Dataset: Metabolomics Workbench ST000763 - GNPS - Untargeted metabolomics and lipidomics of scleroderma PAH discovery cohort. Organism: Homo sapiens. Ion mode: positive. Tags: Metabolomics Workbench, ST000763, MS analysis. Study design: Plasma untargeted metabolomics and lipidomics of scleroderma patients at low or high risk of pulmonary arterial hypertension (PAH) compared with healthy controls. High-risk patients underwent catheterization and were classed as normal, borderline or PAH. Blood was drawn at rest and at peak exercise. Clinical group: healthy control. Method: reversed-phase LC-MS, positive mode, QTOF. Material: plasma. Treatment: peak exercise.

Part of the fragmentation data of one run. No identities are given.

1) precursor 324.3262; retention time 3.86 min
324.326:1000
282.184:53
279.093:76
264.134:25
237.158:30
223.108:105
181.092:27
181.059:36
139.018:28
84.081:33

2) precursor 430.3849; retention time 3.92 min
430.389:1000
413.364:10
412.376:10
395.384:21
377.378:7
297.280:215
239.237:9
174.149:48
156.138:14
88.114:10

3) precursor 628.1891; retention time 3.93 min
628.193:694
445.120:235
429.085:150
371.103:1000
355.070:980
341.022:178
281.051:189
267.000:226
223.064:233
207.032:112

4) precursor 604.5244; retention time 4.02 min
602.600:246
587.423:364
587.329:485
586.530:303
586.494:333
413.266:1000
325.210:271
324.206:368
214.160:824
197.127:316

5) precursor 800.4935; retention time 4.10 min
800.495:1000
782.566:70
413.256:16
393.291:86
392.288:146
391.286:100
280.163:23
184.073:29
149.024:46
59.064:43

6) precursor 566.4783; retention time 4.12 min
566.475:234
369.352:1000
215.178:23
175.148:26
161.134:21
147.116:22
88.113:74

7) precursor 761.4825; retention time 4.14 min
761.486:1000
744.451:56
701.419:17
701.401:22
701.376:18
688.407:19
219.174:709
184.074:19
179.107:35

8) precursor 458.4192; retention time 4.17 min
458.420:1000
441.328:92
405.373:136
398.294:469
375.209:69
315.181:49
285.173:78
155.031:46
133.090:37
88.113:975

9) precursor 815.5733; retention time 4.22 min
815.562:1000
755.406:29
755.318:36
753.382:69
670.502:27
425.306:52
413.263:30
184.074:83
88.113:96
88.076:33

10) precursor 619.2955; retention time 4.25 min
619.295:1000
617.321:11
589.284:145
563.240:56
533.224:32
507.168:14
417.225:11
361.165:7
361.148:6
117.011:26

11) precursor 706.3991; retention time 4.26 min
706.396:1000
689.492:34
689.433:20
670.340:13
662.247:17
643.421:45
621.403:12
617.416:16
413.261:36
88.113:253

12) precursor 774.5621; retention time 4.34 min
774.560:1000
756.552:757
184.073:215
